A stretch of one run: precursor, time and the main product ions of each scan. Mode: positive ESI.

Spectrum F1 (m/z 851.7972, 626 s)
m/e;Relative intensity
549.4844;0.04
550.4875;0.18
551.4945;0.44
552.5015;0.50
553.5086;0.43
554.5140;0.33
575.5043;0.10
576.5052;0.48
577.5108;1.00
578.5139;1.00
579.5241;0.23
580.5285;0.17
605.5385;0.07
606.5417;0.06
834.7501;0.05

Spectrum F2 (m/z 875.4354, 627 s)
m/e;Relative intensity
263.2372;0.07
575.4997;0.97
576.5036;0.64
577.5145;0.85
578.5186;0.57
601.5150;1.00
602.5195;0.72
603.5347;0.12
604.5345;0.14
840.7498;0.05
857.7569;0.05
858.7599;0.31
872.9816;0.05

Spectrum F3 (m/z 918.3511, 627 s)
m/e;Relative intensity
612.8839;0.29
613.8885;0.92
614.8967;0.31
918.3467;1.00

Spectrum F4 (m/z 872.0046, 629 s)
m/e;Relative intensity
184.0725;0.07
369.3505;1.00
523.4686;0.06
537.4862;0.48
551.5008;0.23
565.5131;0.08
601.5202;0.26
688.5980;0.26
810.5972;0.25
810.7484;0.56

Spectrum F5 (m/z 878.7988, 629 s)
m/e;Relative intensity
369.3502;0.19
537.4853;0.11
551.5006;0.04
565.5154;0.02
575.4991;0.02
576.5028;0.03
577.5092;0.07
578.5133;0.13
579.5200;0.11
580.5253;0.07
581.5265;0.05
601.5154;0.08
602.5201;0.02
603.5241;0.06
604.5273;0.10
605.5332;0.07
688.5984;0.07
810.5975;0.07
810.7496;0.14
861.7689;0.02
872.7642;0.03
878.7966;1.00

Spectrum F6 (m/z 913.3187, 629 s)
m/e;Relative intensity
369.3499;0.05
537.4844;0.04
577.5078;0.07
578.5120;0.13
579.5189;0.12
580.5270;0.07
581.5296;0.04
603.5241;0.06
604.5281;0.10
605.5309;0.09
608.8588;0.17
609.8657;0.20
610.8718;0.18
611.8775;0.11
612.8827;0.08
810.5939;0.03
810.7509;0.06
878.7975;0.71
879.7382;0.04
894.8618;0.04
895.8642;0.05
913.3204;1.00

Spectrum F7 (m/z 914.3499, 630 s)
m/e;Relative intensity
578.5132;0.04
604.5257;0.04
608.8571;0.32
609.8655;0.95
610.8711;1.00
611.8779;0.71
612.8838;0.39
613.8877;0.14
878.7979;0.39
894.8609;0.05
895.8605;0.11

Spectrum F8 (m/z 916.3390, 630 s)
m/e;Relative intensity
610.8709;0.05
611.8776;0.42
612.8840;0.37
613.8896;0.13
914.3243;0.04
916.3351;1.00

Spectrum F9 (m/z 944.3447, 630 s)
m/e;Relative intensity
88.1133;0.48
610.8718;0.06
611.8775;0.73
612.8835;0.63
613.8892;0.24
916.3363;1.00
916.8151;0.04

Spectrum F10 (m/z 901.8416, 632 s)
m/e;Relative intensity
577.5177;0.07
578.5211;0.11
599.5017;0.17
600.5058;0.28
601.5161;0.86
602.5193;1.00
603.5323;0.65
604.5350;0.78
605.5485;0.05
606.5509;0.08
627.5333;0.08
628.5371;0.16
866.7650;0.06
884.7753;0.49
898.9114;0.05

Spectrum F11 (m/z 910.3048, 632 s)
m/e;Relative intensity
578.5193;0.07
599.5012;0.09
600.5039;0.18
601.5170;0.52
602.5205;1.00
603.5341;0.37
604.5361;0.75
606.5507;0.05
627.5320;0.05
628.5379;0.11
884.7743;0.13
901.8011;0.27
910.2983;0.13

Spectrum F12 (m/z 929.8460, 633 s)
m/e;Relative intensity
599.4992;0.14
600.5039;0.22
601.5172;0.48
602.5201;1.00
603.5306;0.40
604.5356;0.84
605.5372;0.19
605.8380;0.12
606.5479;0.13
606.8455;0.16
607.8517;0.15
608.8583;0.12
628.5323;0.24
629.5391;0.22
630.5447;0.25
631.5530;0.16
632.5632;0.18
884.7712;0.23
901.7999;0.35
910.2994;0.83
910.7817;0.22
912.7980;0.35

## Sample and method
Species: Homo sapiens
Material: plasma
Data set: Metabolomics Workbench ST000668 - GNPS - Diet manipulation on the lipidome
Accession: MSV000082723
